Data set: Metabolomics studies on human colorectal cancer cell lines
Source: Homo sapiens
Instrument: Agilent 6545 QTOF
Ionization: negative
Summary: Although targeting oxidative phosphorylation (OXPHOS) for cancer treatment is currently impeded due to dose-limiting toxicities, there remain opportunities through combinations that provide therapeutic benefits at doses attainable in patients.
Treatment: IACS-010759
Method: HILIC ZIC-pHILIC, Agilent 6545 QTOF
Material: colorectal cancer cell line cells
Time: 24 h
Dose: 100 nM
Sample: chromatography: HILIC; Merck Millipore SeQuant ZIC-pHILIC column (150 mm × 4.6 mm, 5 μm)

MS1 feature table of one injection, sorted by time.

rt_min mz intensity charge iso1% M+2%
10.94 192.998 6.4e3 - - -
10.94 204.081 2.3e3 - - -
10.95 288.986 7.5e3 - - -
10.95 352.097 6.8e3 - - -
10.95 115.034 6.8e3 - - -
10.95 193.014 3.3e3 - - -
10.95 352.133 3.0e3 - - -
10.96 351.154 5.4e3 - - -
10.96 289.005 3.8e3 - - -
10.96 133.031 2.6e3 - - -
10.97 338.036 7.4e3 1 33 -
10.97 270.995 6.9e3 - - -
10.97 338.058 3.7e3 - - -
10.97 87.008 2.6e3 - - -
10.97 211.009 2.2e3 - - -
10.99 351.132 9.7e3 - - -
10.99 135.031 3.4e3 - - -
10.99 269.999 2.2e3 - - -
11.00 189.045 4.1e3 - - -
11.00 603.986 2.4e3 - - -
11.00 295.003 2.3e3 - - -
11.02 147.046 6.9e3 1 18 -
11.02 165.090 6.3e3 - - -
11.02 192.002 2.2e3 - - -
11.03 269.979 3.5e3 - - -
11.03 147.060 3.1e3 - - -
11.03 90.040 3.0e3 - - -
11.06 120.053 5.3e3 - - -
11.06 204.064 4.4e3 - - -
11.08 394.998 5.0e3 - - -
11.08 138.001 2.3e3 - - -
11.09 261.098 4.5e3 - - -
11.09 288.146 2.4e3 - - -
11.09 261.118 2.2e3 - - -
11.11 221.012 1.0e4 - - -
11.11 221.030 4.9e3 - - -
11.11 114.024 4.2e3 - - -
11.12 235.025 2.2e3 - - -
11.13 102.056 2.3e3 - - -
11.14 326.030 3.6e3 - - -
11.14 189.076 3.1e3 - - -
11.14 189.041 2.7e3 - - -
11.14 544.991 2.6e3 - - -
11.14 320.010 2.1e3 - - -
11.15 223.039 2.5e3 - - -
11.17 434.098 3.4e3 - - -
11.17 329.116 2.4e3 - - -
11.17 293.197 2.2e3 - - -
11.18 352.098 7.3e3 - - -
11.18 96.981 2.6e3 - - -
11.18 191.017 2.2e3 - - -
11.19 373.086 3.3e3 - - -
11.19 603.987 2.8e3 - - -
11.20 435.107 8.5e3 - - -
11.21 353.087 1.0e4 - - -
11.21 221.013 4.5e3 - - -
11.21 247.455 2.8e3 - - -
11.21 221.030 2.2e3 - - -
11.22 258.940 3.1e3 - - -
11.23 342.028 2.9e3 - - -
11.24 226.083 2.4e3 - - -
11.26 331.001 2.7e3 - - -
11.26 379.931 2.3e3 - - -
11.28 354.090 2.4e3 - - -
11.30 288.983 2.3e3 - - -
11.32 320.895 2.5e3 - - -
11.34 562.900 3.7e3 - - -
11.35 416.111 3.2e3 - - -
11.35 112.028 2.4e3 - - -
11.38 418.100 3.5e3 - - -
11.40 120.053 4.7e3 - - -
11.40 603.987 2.5e3 - - -
11.41 560.900 6.9e3 - - -
11.41 188.039 5.1e3 - - -
11.44 174.016 2.8e3 - - -
11.45 235.953 6.0e3 - - -
11.46 146.980 5.7e3 - - -
11.46 235.036 3.1e3 - - -
11.49 191.055 2.9e3 - - -
11.49 313.951 2.2e3 - - -
11.53 201.113 2.5e3 - - -
11.54 313.931 3.7e3 - - -
11.55 235.972 3.3e3 - - -
11.57 250.977 2.1e3 - - -
11.59 985.001 5.3e3 - - -
11.63 152.003 3.4e3 - - -
11.63 416.111 3.0e3 - - -
11.63 247.454 2.5e3 - - -
11.67 394.998 4.0e3 - - -
11.67 247.450 2.5e3 - - -
11.70 444.996 3.3e3 - - -
11.70 215.064 2.1e3 - - -
11.74 161.045 5.4e3 - - -
11.74 562.899 3.2e3 - - -
11.76 213.030 5.7e3 - - -
11.76 326.034 2.9e3 - - -
11.77 418.099 3.6e3 - - -
11.79 161.061 3.0e3 - - -
11.79 218.103 2.7e3 - - -
11.80 267.160 2.8e3 - - -
11.80 247.456 2.7e3 - - -
11.81 344.999 4.5e3 - - -
11.81 112.028 2.3e3 - - -
11.81 135.104 2.1e3 - - -
11.82 120.053 4.5e3 - - -
11.82 281.132 3.2e3 - - -
11.82 494.995 2.6e3 - - -
11.83 155.024 8.1e3 - - -
11.83 131.105 4.0e3 - - -
11.85 150.017 9.9e3 - - -
11.85 239.158 4.2e3 - - -
11.85 544.992 2.5e3 - - -
11.86 1049.036 4.1e3 1 35 -
11.86 409.945 2.9e3 - - -
11.86 434.098 2.6e3 - - -
11.88 176.056 5.9e3 - - -
11.88 257.099 2.7e3 - - -
11.88 189.076 2.6e3 - - -
11.89 301.041 2.8e3 - - -
11.90 111.032 8.2e3 - - -
11.90 257.078 4.7e3 - - -
11.91 281.111 6.1e3 - - -
11.92 331.001 3.0e3 - - -
11.92 255.981 2.5e3 - - -
11.93 150.032 4.8e3 - - -
11.93 176.072 3.4e3 - - -
11.94 326.030 3.0e3 - - -
11.94 287.131 2.2e3 - - -
11.95 190.031 6.6e3 - - -
11.97 120.053 4.8e3 - - -
11.98 304.000 3.0e3 - - -
12.00 444.997 3.4e3 - - -
12.00 224.022 2.5e3 - - -
12.03 252.034 4.5e3 - - -
12.05 379.976 2.5e3 - - -
12.08 303.001 5.5e3 - - -
12.08 304.002 3.2e3 - - -
12.09 189.036 2.9e3 - - -
12.11 96.960 2.1e3 - - -
12.12 131.024 4.6e3 - - -
12.12 208.028 3.0e3 - - -
12.12 250.976 2.6e3 - - -
12.12 164.035 2.4e3 - - -
12.14 131.010 9.2e3 - - -
12.14 112.028 2.2e3 - - -
12.15 252.034 3.9e3 - - -
12.16 352.098 7.5e3 - - -
12.16 138.020 2.2e3 - - -
12.17 126.919 1.0e4 - - -
12.18 171.013 3.0e3 - - -
12.19 418.099 3.6e3 - - -
12.19 253.048 2.9e3 - - -
12.19 139.015 2.3e3 - - -
12.20 394.998 4.4e3 - - -
12.23 311.188 2.7e3 - - -
12.23 141.001 2.6e3 - - -
12.23 247.457 2.6e3 - - -
12.23 297.152 2.5e3 - - -
12.24 331.001 3.1e3 - - -
12.24 231.087 2.5e3 - - -
12.24 373.087 2.4e3 - - -
12.25 352.098 8.2e3 - - -
12.25 173.056 2.9e3 - - -
12.25 325.205 2.6e3 - - -
12.25 188.093 2.4e3 - - -
12.26 232.943 2.9e3 - - -
12.27 140.986 4.5e3 - - -
12.27 215.091 2.1e3 - - -
12.30 154.037 4.0e3 - - -
12.30 147.029 3.7e3 - - -
12.33 187.090 1.0e4 - - -
12.34 126.033 2.1e3 - - -
12.36 188.074 2.4e3 - - -
12.37 365.998 4.1e3 - - -
12.37 126.020 3.9e3 - - -
12.37 178.072 3.2e3 - - -
12.37 96.989 2.7e3 - - -
12.37 170.080 2.5e3 - - -
12.38 304.052 3.8e3 - - -
12.38 373.083 3.0e3 - - -
12.38 223.170 3.0e3 - - -
12.38 357.931 2.3e3 - - -
12.38 87.009 2.2e3 - - -
12.39 560.900 6.0e3 - - -
12.42 603.984 2.7e3 - - -
12.42 146.966 2.4e3 - - -
12.43 120.053 5.6e3 - - -
12.43 144.030 5.5e3 - - -
12.43 144.045 4.5e3 - - -
12.43 231.087 2.5e3 - - -
12.44 116.071 4.2e3 - - -
12.46 331.001 2.7e3 - - -
12.46 61.003 2.7e3 - - -
12.47 247.446 2.6e3 - - -
12.47 379.932 2.2e3 - - -
12.48 72.046 8.9e3 - - -
12.48 131.091 8.5e3 - - -
12.48 243.087 2.9e3 - - -
12.48 544.993 2.4e3 - - -
12.48 231.042 2.3e3 - - -
12.50 168.028 3.8e3 - - -
12.51 60.993 5.4e3 - - -
12.51 72.056 4.7e3 - - -
12.51 283.164 2.5e3 - - -
12.52 339.086 2.1e3 - - -
12.53 293.099 2.8e3 - - -
12.54 331.001 2.7e3 - - -
12.54 594.991 2.1e3 - - -
12.55 138.018 2.3e3 - - -
12.56 173.082 8.6e3 - - -
12.56 84.057 6.9e3 - - -
12.56 173.097 4.1e3 - - -
12.57 104.035 9.4e3 - - -
12.57 104.048 4.9e3 - - -
12.57 562.899 3.0e3 - - -
12.59 168.044 2.1e3 - - -
12.60 397.987 3.0e3 - - -
12.61 247.454 2.6e3 - - -
12.61 1067.047 2.3e3 - - -
12.62 320.031 7.2e3 - - -
12.62 231.022 4.8e3 - - -
12.62 182.049 4.3e3 - - -
12.63 416.112 3.0e3 - - -
12.63 315.080 2.1e3 - - -
12.64 352.098 6.1e3 - - -
12.64 488.962 2.2e3 - - -
12.65 182.065 2.7e3 - - -
12.65 154.053 2.3e3 - - -
12.74 125.005 6.9e3 - - -
12.76 189.041 4.4e3 - - -
12.77 352.098 7.9e3 - - -
12.77 217.108 2.9e3 - - -
12.79 494.993 2.5e3 - - -
12.80 544.991 2.4e3 - - -
12.80 127.040 2.1e3 - - -
12.81 187.062 3.1e3 - - -
12.83 79.958 2.9e3 - - -
12.85 319.076 4.1e3 - - -
12.86 435.106 4.7e3 - - -
12.86 189.039 4.4e3 - - -
12.86 323.009 2.3e3 - - -
12.87 233.020 6.5e3 - - -
12.87 155.045 2.1e3 - - -
12.88 322.009 1.0e4 - - -
12.89 326.031 3.4e3 - - -
12.89 198.971 3.2e3 - - -
12.89 319.098 2.2e3 - - -
12.90 322.030 4.9e3 - - -
12.90 189.093 4.2e3 - - -
12.90 113.074 3.9e3 - - -
12.90 127.026 3.1e3 - - -
12.90 326.051 2.3e3 - - -
12.92 113.060 8.0e3 - - -
12.92 189.076 6.6e3 - - -
12.94 188.052 3.7e3 - - -
12.94 416.111 3.4e3 - - -
12.94 173.077 2.1e3 - - -
12.95 394.997 4.0e3 - - -
12.95 60.010 3.8e3 - - -
12.95 471.942 2.9e3 - - -
12.95 325.205 2.3e3 - - -
12.96 188.035 6.7e3 - - -
12.96 172.086 6.7e3 - - -
12.97 189.079 7.8e3 - - -
12.97 280.903 2.7e3 - - -
12.97 603.986 2.6e3 - - -
12.98 225.065 4.4e3 - - -
12.98 247.459 2.3e3 - - -
12.99 232.943 4.2e3 - - -
13.01 127.091 1.0e4 - - -
13.04 225.082 2.2e3 - - -
13.05 377.047 2.1e3 - - -
13.06 239.158 3.9e3 - - -
13.06 108.020 2.3e3 - - -
13.07 313.952 2.5e3 - - -
13.08 174.956 4.4e3 - - -
13.08 188.101 2.6e3 - - -
13.09 544.993 2.7e3 - - -
13.12 189.035 3.0e3 - - -
13.12 444.997 3.0e3 - - -
13.12 416.111 2.9e3 - - -
13.13 81.046 2.7e3 - - -
13.14 560.900 6.4e3 - - -
13.14 373.087 2.4e3 - - -
13.15 157.025 9.5e3 1 12 -
13.15 113.036 3.2e3 - - -
13.16 187.114 6.6e3 - - -
13.17 171.012 3.6e3 - - -
13.17 418.099 3.4e3 - - -
13.18 494.995 2.9e3 - - -
13.18 96.990 2.6e3 - - -
13.19 365.999 4.2e3 - - -
13.19 201.077 3.5e3 - - -
13.19 326.032 3.4e3 - - -
13.21 325.206 2.7e3 - - -
13.22 147.044 2.1e3 - - -
13.23 151.041 8.9e3 - - -
13.23 326.051 2.1e3 - - -
13.24 231.089 3.0e3 - - -
13.25 120.053 5.2e3 - - -
13.25 784.149 2.5e3 1 43 -
13.25 342.025 2.3e3 - - -
13.27 344.042 2.1e3 - - -
13.30 311.188 2.8e3 - - -
13.32 164.035 2.1e3 - - -
13.34 444.996 3.1e3 - - -
13.36 560.900 6.2e3 - - -
13.36 138.942 3.1e3 - - -
13.36 188.093 2.2e3 - - -
13.38 394.997 4.4e3 - - -
13.39 352.098 9.0e3 - - -
13.39 215.056 5.1e3 - - -
13.39 193.068 2.2e3 - - -
13.41 132.923 5.4e3 - - -
13.41 247.449 2.6e3 - - -
13.42 96.989 2.8e3 - - -
13.43 353.102 2.4e3 - - -
13.44 603.987 2.5e3 - - -
13.47 281.003 3.7e3 - - -
13.49 132.938 3.1e3 - - -
13.50 135.059 7.9e3 - - -
13.51 193.051 3.5e3 - - -
13.51 122.982 3.3e3 - - -
13.52 394.998 3.9e3 - - -
13.53 143.049 3.5e3 - - -
13.54 96.990 3.0e3 - - -
13.56 352.098 8.6e3 - - -
13.56 99.045 4.9e3 - - -
13.57 180.054 3.5e3 - - -
13.57 416.112 3.1e3 - - -
13.57 325.205 2.7e3 3 43 -
13.59 430.973 2.4e3 - - -
13.60 143.035 7.0e3 - - -
13.61 353.102 2.6e3 - - -
13.65 120.053 4.9e3 - - -
13.66 418.099 3.3e3 - - -
13.67 170.997 7.1e3 - - -
13.67 99.058 2.1e3 - - -
13.69 394.997 4.0e3 - - -
13.69 204.088 3.1e3 - - -
13.69 234.955 2.1e3 - - -
13.70 494.994 2.8e3 - - -
13.71 188.956 3.1e3 - - -
13.72 235.972 2.7e3 - - -
13.72 416.112 2.6e3 - - -
13.74 173.098 3.3e3 - - -
13.74 603.988 2.4e3 - - -
13.75 166.070 4.1e3 - - -
13.76 173.082 6.9e3 - - -
13.76 310.876 2.3e3 - - -
13.78 313.952 4.0e3 - - -
13.80 174.957 4.9e3 - - -
13.80 435.107 4.2e3 - - -
13.80 300.041 3.3e3 - - -
13.83 233.924 2.3e3 - - -
13.84 189.034 2.7e3 - - -
13.85 132.030 2.3e3 - - -
13.85 326.052 2.1e3 - - -
13.87 394.998 4.0e3 - - -
13.87 326.032 3.5e3 - - -
13.87 331.001 3.1e3 - - -
13.87 185.082 2.3e3 - - -
13.87 234.923 2.1e3 - - -
13.89 159.081 5.3e3 - - -
13.89 174.971 3.4e3 - - -
13.90 231.005 3.7e3 - - -
13.94 560.900 6.3e3 - - -
13.95 143.046 5.6e3 - - -
13.95 435.106 3.6e3 - - -
13.95 544.992 2.4e3 - - -
13.95 116.928 2.2e3 - - -
13.96 296.073 5.8e3 - - -
13.96 296.093 3.0e3 - - -
13.97 159.066 9.7e3 - - -
13.97 603.988 2.6e3 - - -
14.00 233.097 2.8e3 - - -
14.01 117.075 6.0e3 - - -
14.02 233.077 4.6e3 - - -
14.02 105.019 3.2e3 - - -
14.03 122.968 6.8e3 - - -
14.03 96.990 3.1e3 - - -
14.03 294.903 2.5e3 - - -
14.03 146.966 2.2e3 - - -
14.04 290.037 3.7e3 - - -
14.05 149.060 7.8e3 - - -
14.05 352.098 7.1e3 - - -
14.05 120.053 5.2e3 - - -
14.05 418.099 3.8e3 - - -
14.05 189.032 2.8e3 - - -
14.06 255.132 2.8e3 - - -
14.06 156.065 2.5e3 - - -
14.07 488.963 2.2e3 - - -
14.09 394.998 4.0e3 - - -
14.10 177.040 3.7e3 - - -
14.10 280.903 2.4e3 - - -
14.11 560.900 6.0e3 - - -
14.11 204.913 3.9e3 - - -
14.11 144.061 2.5e3 - - -
14.11 245.918 2.1e3 - - -
14.12 205.073 8.1e3 - - -
